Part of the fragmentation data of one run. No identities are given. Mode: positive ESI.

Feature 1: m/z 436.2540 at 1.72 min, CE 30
{"peak_list": [[119.086,100.0],[120.089,68.4],[99.044,49.3],[97.064,38.0],[432.708,36.5],[224.028,33.2]]}

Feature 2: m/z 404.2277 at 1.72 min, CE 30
{"peak_list": [[88.112,100.0],[94.921,43.1],[222.176,37.1],[349.703,36.9],[379.699,36.4],[318.968,35.7],[137.098,31.8]]}

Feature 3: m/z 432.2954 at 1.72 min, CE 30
{"peak_list": [[119.085,100.0],[135.081,12.8],[88.112,12.4],[133.064,3.5]]}

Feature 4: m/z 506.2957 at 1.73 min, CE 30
{"peak_list": [[88.112,100.0],[468.351,71.7],[74.096,55.6],[92.907,35.6]]}

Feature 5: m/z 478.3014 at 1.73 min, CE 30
{"peak_list": [[119.085,100.0],[306.278,22.2],[135.081,9.0],[63.953,4.2],[236.740,3.8],[97.064,3.6],[99.044,3.5],[384.411,3.5],[120.058,3.5],[59.060,3.4],[252.254,3.4],[352.008,3.0]]}

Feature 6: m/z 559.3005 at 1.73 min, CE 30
{"peak_list": [[128.070,100.0],[329.413,19.6],[366.046,19.3],[65.424,19.0],[407.376,18.6],[79.163,17.9],[72.498,17.0]]}

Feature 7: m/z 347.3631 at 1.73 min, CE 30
{"peak_list": [[118.123,100.0],[169.086,56.6],[230.249,56.5],[123.081,39.4],[113.059,36.9],[327.986,33.5],[137.875,30.0],[87.938,27.4]]}

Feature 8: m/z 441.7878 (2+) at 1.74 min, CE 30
{"peak_list": [[441.788,100.0],[334.728,78.4],[216.123,62.3],[284.683,39.6],[335.230,35.2],[123.117,33.1],[391.743,29.6],[585.374,28.4],[119.085,21.9],[202.107,16.8],[285.184,16.4],[184.169,13.1],[184.133,11.1],[291.193,10.7],[485.285,9.9],[234.177,9.5],[586.378,7.5],[392.247,6.6]]}

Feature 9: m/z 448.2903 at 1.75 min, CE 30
{"peak_list": [[88.112,100.0],[85.028,52.6],[115.075,23.6],[111.080,20.7]]}

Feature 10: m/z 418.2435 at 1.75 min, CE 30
{"peak_list": [[99.044,100.0],[88.112,94.4],[74.096,84.7],[97.064,69.1],[164.131,53.1],[121.015,49.9],[219.177,49.0],[118.010,47.4]]}

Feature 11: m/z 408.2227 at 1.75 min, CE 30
{"peak_list": [[123.081,100.0],[97.064,84.0],[115.076,68.8],[101.059,58.6],[62.965,55.3]]}

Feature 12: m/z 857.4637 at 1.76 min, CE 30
{"peak_list": [[216.123,100.0],[360.165,79.5],[857.465,47.7],[123.117,40.0],[442.244,29.9],[159.066,27.3],[298.202,21.4],[166.159,20.5],[643.344,18.8],[285.180,16.0],[499.296,15.9],[184.071,12.0],[230.869,8.7]]}

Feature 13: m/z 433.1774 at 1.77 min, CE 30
{"peak_list": [[119.085,100.0]]}

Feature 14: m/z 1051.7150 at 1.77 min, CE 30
{"peak_list": [[1051.714,100.0],[184.169,51.5],[385.272,17.4],[668.445,14.6],[467.346,14.3],[951.621,13.8],[750.528,12.9],[285.181,10.3],[166.159,6.8],[116.858,6.1],[302.196,5.8],[367.260,5.1],[202.107,5.1],[952.633,2.8],[751.514,2.4],[568.357,2.2],[673.366,2.1],[294.708,2.0]]}

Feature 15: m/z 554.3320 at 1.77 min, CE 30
{"peak_list": [[88.112,100.0],[110.036,31.6],[252.833,30.9],[73.102,30.8]]}

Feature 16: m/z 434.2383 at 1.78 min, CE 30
{"peak_list": [[119.085,100.0],[120.089,32.3],[88.112,4.4],[99.044,3.4],[123.081,3.3],[148.936,3.1]]}

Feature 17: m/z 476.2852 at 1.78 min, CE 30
{"peak_list": [[335.259,100.0],[119.085,90.0],[380.353,58.9],[97.065,53.7],[111.082,51.5],[79.877,42.4]]}

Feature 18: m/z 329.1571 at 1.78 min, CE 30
{"peak_list": [[80.999,100.0],[255.994,94.2],[263.971,90.3],[141.553,86.5],[76.130,83.3],[53.830,83.1]]}

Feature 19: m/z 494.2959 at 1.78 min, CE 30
{"peak_list": [[111.080,100.0],[97.065,96.8],[238.907,77.7],[330.955,73.9],[318.914,66.1]]}

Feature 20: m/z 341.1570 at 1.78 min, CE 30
{"peak_list": [[127.111,100.0],[341.155,79.2],[56.259,51.1],[91.324,50.6],[151.351,50.0],[123.080,48.3],[66.748,48.2],[97.174,47.2],[101.742,46.6],[212.516,46.4],[161.378,45.6]]}

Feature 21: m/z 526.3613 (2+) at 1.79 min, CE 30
{"peak_list": [[526.362,100.0],[476.316,33.7],[375.767,25.6],[334.727,22.5],[184.169,16.1],[376.268,14.0],[476.817,13.9],[325.723,9.9],[585.375,7.6],[202.107,6.7],[456.303,6.7],[285.184,6.7],[868.548,6.4],[123.117,6.4],[335.229,6.2],[284.684,5.9],[426.273,4.4],[426.773,4.4]]}

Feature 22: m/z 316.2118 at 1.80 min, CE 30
{"peak_list": [[316.214,100.0],[102.091,71.9],[111.045,47.2],[216.123,44.3],[256.263,37.8],[52.016,23.8],[238.078,23.4],[56.996,21.7]]}

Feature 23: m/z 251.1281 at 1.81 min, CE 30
{"peak_list": [[110.552,100.0],[251.124,97.3],[65.270,95.9],[80.414,90.4],[133.064,89.2]]}

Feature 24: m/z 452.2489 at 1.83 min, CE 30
{"peak_list": [[119.085,100.0],[345.156,23.2],[249.783,22.1],[71.049,21.0]]}

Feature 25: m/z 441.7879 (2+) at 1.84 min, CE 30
{"peak_list": [[441.788,100.0],[334.727,84.8],[284.683,52.8],[216.123,45.9],[335.230,32.8],[123.117,30.5],[585.374,24.6],[391.744,23.6],[202.107,21.2],[184.133,19.0],[234.178,17.8],[285.186,17.6],[485.283,10.9],[392.244,10.4],[264.667,9.6],[184.169,8.5],[628.416,7.4],[291.193,7.0]]}

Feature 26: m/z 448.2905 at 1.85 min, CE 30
{"peak_list": [[88.112,100.0],[99.044,31.2],[103.331,27.9]]}

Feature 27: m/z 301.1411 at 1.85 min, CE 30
{"peak_list": [[301.141,100.0],[301.213,12.6]]}

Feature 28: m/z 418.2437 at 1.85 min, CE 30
{"peak_list": [[88.112,100.0],[97.065,75.8],[120.089,75.8],[99.044,70.3],[113.059,55.7],[74.096,40.9],[53.959,32.8]]}

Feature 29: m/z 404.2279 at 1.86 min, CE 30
{"peak_list": [[88.112,100.0],[310.861,55.0],[252.926,53.9],[111.117,53.3],[83.042,46.3]]}

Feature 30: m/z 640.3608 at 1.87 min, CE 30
{"peak_list": [[184.073,100.0],[104.107,5.0],[86.096,4.2]]}

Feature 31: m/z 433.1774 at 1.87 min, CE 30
{"peak_list": [[119.085,100.0],[59.060,12.2],[88.112,8.8],[135.081,7.9]]}

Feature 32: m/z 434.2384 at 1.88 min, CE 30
{"peak_list": [[119.086,100.0],[88.112,39.5],[97.065,37.4],[74.096,35.8],[87.906,29.4],[95.085,29.4],[432.108,28.4],[109.102,27.7]]}

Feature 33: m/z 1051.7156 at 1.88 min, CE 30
{"peak_list": [[1051.714,100.0],[184.170,57.3],[668.446,25.7],[951.611,20.9],[385.273,18.2],[750.521,15.9],[467.350,12.3],[306.963,11.4]]}

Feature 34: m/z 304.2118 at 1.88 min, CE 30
{"peak_list": [[229.159,100.0],[175.691,94.7],[89.696,81.2]]}

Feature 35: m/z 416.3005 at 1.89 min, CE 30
{"peak_list": [[119.085,100.0],[120.089,54.3],[88.112,41.3],[258.855,18.0]]}

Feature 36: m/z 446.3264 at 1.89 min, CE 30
{"peak_list": [[446.329,100.0],[85.028,59.8],[88.112,55.5],[123.080,22.0],[59.060,21.6],[74.096,18.5],[53.023,17.6]]}

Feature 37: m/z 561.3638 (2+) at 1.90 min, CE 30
{"peak_list": [[561.363,100.0],[312.715,51.3],[216.122,45.3],[202.107,37.8],[298.201,33.4],[123.117,30.3],[824.521,28.0],[341.243,22.1],[495.345,21.4],[140.144,17.9],[454.306,15.4],[485.288,15.3],[699.411,15.2],[353.753,14.5],[454.807,12.7],[825.531,12.5],[313.217,12.5],[325.724,11.3]]}

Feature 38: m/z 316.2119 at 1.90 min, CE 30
{"peak_list": [[316.214,100.0],[102.091,87.5],[111.044,66.2],[123.117,53.5],[69.029,30.5],[60.032,28.7]]}

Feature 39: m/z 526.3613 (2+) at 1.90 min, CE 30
{"peak_list": [[526.361,100.0],[375.770,48.5],[476.318,36.1],[133.086,19.9],[327.205,15.5],[376.266,14.7],[476.817,14.3],[334.725,13.7],[426.275,11.5],[267.551,9.9],[395.686,9.6],[169.946,9.1],[112.304,8.8]]}

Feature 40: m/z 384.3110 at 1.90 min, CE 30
{"peak_list": [[384.315,100.0],[88.112,97.5],[85.028,66.8],[341.377,54.0],[52.007,43.3]]}

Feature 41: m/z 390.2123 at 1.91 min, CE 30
{"peak_list": [[88.112,100.0],[96.230,47.3],[55.412,39.5],[244.803,33.9]]}

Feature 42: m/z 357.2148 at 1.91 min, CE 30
{"peak_list": [[216.124,100.0],[88.112,80.8],[123.117,57.0],[123.134,37.6],[289.359,35.8],[56.077,35.5],[159.065,34.8],[74.097,34.0],[213.857,33.3]]}

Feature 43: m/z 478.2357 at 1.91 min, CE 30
{"peak_list": [[99.044,100.0],[434.845,75.4],[129.934,72.2],[97.065,63.7]]}

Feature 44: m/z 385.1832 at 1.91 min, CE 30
{"peak_list": [[97.065,100.0],[88.112,95.1],[109.065,78.4],[382.395,61.7],[89.964,54.3],[97.932,54.2]]}

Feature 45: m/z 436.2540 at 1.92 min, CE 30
{"peak_list": [[224.186,100.0],[293.513,93.8],[60.006,81.9],[389.770,81.0],[58.517,78.8]]}

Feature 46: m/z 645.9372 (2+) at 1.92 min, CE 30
{"peak_list": [[645.937,100.0],[476.319,24.4],[184.170,17.7],[341.244,15.4],[868.565,13.2],[140.144,13.0],[495.347,10.5],[476.817,10.0],[485.290,9.6],[375.768,9.3],[202.108,9.1],[595.892,8.2],[1107.698,8.0],[184.074,7.8],[166.160,7.3],[228.809,6.7],[1257.300,6.4],[353.752,6.3]]}

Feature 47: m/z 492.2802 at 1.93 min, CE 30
{"peak_list": [[363.174,100.0],[123.117,72.1],[88.112,72.0],[73.954,51.4]]}

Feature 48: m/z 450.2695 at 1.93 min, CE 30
{"peak_list": [[88.112,100.0],[97.065,57.1],[115.075,44.6],[271.984,37.5],[333.404,36.4],[52.042,35.4],[178.197,32.6],[179.949,31.0],[312.053,29.4]]}

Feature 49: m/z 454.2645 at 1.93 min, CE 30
{"peak_list": [[88.112,100.0],[253.715,48.9],[109.101,47.3],[66.176,47.1],[64.689,42.6]]}

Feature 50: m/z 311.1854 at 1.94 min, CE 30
{"peak_list": [[109.101,100.0],[293.248,71.5],[224.902,62.9]]}

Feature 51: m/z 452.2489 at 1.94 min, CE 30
{"peak_list": [[109.065,100.0],[51.283,86.9],[208.786,81.2]]}

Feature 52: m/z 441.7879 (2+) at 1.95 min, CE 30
{"peak_list": [[334.729,100.0],[119.085,52.0],[260.962,50.6],[158.892,50.4],[217.387,48.2],[166.739,47.6],[92.907,45.2]]}

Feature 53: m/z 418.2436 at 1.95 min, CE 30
{"peak_list": [[88.112,100.0],[87.059,46.1],[50.763,40.1],[76.251,37.9]]}

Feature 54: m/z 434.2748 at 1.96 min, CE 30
{"peak_list": [[220.170,100.0],[119.085,84.2],[88.112,72.3],[99.044,39.6],[97.065,38.5],[123.117,37.9],[157.087,29.7],[123.080,28.4]]}

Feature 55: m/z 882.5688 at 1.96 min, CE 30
{"peak_list": [[184.074,100.0],[882.570,53.3],[184.170,28.6],[499.293,22.6],[298.203,20.1],[478.805,17.9],[324.207,14.6],[131.030,14.5],[786.355,14.0],[109.935,12.8],[290.306,12.4]]}

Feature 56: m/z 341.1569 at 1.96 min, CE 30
{"peak_list": [[341.156,100.0],[137.832,60.1],[97.065,58.3],[123.116,56.1],[209.077,54.3],[273.313,53.7],[169.141,50.8],[144.100,49.0],[94.864,48.4]]}

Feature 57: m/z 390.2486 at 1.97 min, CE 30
{"peak_list": [[97.065,100.0],[88.112,97.8],[87.101,74.9],[179.016,72.4],[332.709,72.3],[339.172,70.9]]}

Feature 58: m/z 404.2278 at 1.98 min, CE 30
{"peak_list": [[88.111,100.0],[387.580,45.5],[315.611,44.7],[201.411,39.8],[54.869,39.2]]}

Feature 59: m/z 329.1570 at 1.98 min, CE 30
{"peak_list": [[255.121,100.0],[230.094,64.5],[176.811,55.9],[276.664,43.9],[151.323,42.6],[60.877,42.5]]}

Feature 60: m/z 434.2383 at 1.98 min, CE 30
{"peak_list": [[220.169,100.0],[119.085,95.7],[88.112,57.6],[99.043,48.2],[91.866,43.4],[225.783,43.2],[102.013,40.0],[156.176,38.4],[253.278,36.7]]}

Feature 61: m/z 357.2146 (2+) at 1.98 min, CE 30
{"peak_list": [[250.154,100.0],[216.122,88.7],[143.094,48.9],[123.117,48.5],[88.112,39.6],[250.658,32.8],[416.228,32.4],[390.101,21.7],[159.066,21.1],[357.213,20.1],[217.128,19.8],[202.106,19.4],[340.749,16.9],[91.439,15.0]]}

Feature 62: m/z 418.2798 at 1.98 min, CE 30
{"peak_list": [[59.060,100.0],[232.760,88.3],[370.230,82.9],[192.024,82.4],[330.905,73.6],[126.030,73.5]]}

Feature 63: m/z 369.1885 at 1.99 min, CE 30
{"peak_list": [[123.081,100.0],[369.190,61.1],[88.112,55.1],[83.091,54.9],[209.841,54.1]]}

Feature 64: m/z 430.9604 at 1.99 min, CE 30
{"peak_list": [[202.109,100.0],[88.112,96.1],[312.718,77.5],[123.117,69.1],[140.144,55.9],[295.859,50.2],[231.199,49.6]]}

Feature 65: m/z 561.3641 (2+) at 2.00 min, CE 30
{"peak_list": [[561.363,100.0],[312.715,66.2],[216.123,48.0],[202.107,32.7],[123.117,30.1],[341.245,23.1],[824.532,21.6],[298.201,21.4],[313.217,19.8],[140.143,18.5],[541.352,18.4],[485.287,17.8],[454.304,17.3],[166.160,16.7],[495.340,16.4],[171.126,13.4],[825.532,12.2],[284.186,11.4]]}

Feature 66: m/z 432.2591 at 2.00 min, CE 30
{"peak_list": [[119.085,100.0],[88.112,56.2],[135.081,39.9],[126.280,18.5],[150.699,15.9],[64.509,15.7]]}

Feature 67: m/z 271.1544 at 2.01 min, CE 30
{"peak_list": [[62.060,100.0],[149.133,65.3],[167.108,61.6],[113.059,60.7],[109.101,59.5],[59.010,41.3]]}

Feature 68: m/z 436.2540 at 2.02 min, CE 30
{"peak_list": [[278.488,100.0],[68.583,100.0],[105.149,90.9],[50.626,90.2],[150.651,87.9],[240.617,86.7]]}

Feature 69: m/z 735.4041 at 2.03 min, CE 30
{"peak_list": [[184.073,100.0],[298.201,86.0],[166.158,46.2],[581.383,45.9],[84.081,36.7],[352.056,27.4],[268.194,27.0]]}

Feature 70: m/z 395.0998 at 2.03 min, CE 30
{"peak_list": [[282.975,100.0],[105.033,85.5],[256.995,74.4],[264.964,53.5],[149.024,52.0],[238.984,39.0],[395.097,36.5],[299.360,22.8]]}

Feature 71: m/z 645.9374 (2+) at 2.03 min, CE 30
{"peak_list": [[645.939,100.0],[184.171,15.0],[140.144,13.5],[341.244,13.2],[868.562,11.3],[476.319,11.2],[202.108,9.3],[595.895,8.9],[476.819,8.7],[495.342,8.4],[624.424,7.4],[184.074,7.4],[375.764,6.2],[517.359,5.9],[325.723,5.5],[334.725,5.1],[290.312,4.5]]}

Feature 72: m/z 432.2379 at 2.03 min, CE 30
{"peak_list": [[119.086,100.0],[88.112,59.2],[135.080,41.1],[99.043,26.1]]}

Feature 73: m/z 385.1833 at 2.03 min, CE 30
{"peak_list": [[97.064,100.0],[109.065,66.8],[97.982,47.4],[87.110,44.9],[86.932,42.7]]}

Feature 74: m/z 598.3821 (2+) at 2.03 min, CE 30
{"peak_list": [[598.383,100.0],[246.134,46.6],[417.073,36.7],[1012.583,36.0],[328.912,31.4],[336.085,30.8],[557.414,30.0],[281.787,29.7],[280.970,28.6],[176.618,26.7]]}

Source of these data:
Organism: Caenorhabditis elegans
Mass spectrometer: Thermo Orbitrap ID-X Tribrid
Genotype: wild type
Time: day 1 adult
Method: positive mode lipidomics, C18
Material: whole worms (day 1 adults)
Medium: NGM plates with OP50, 51 mM NaCl
Sample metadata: sample source: C.Elegans tissue
Project: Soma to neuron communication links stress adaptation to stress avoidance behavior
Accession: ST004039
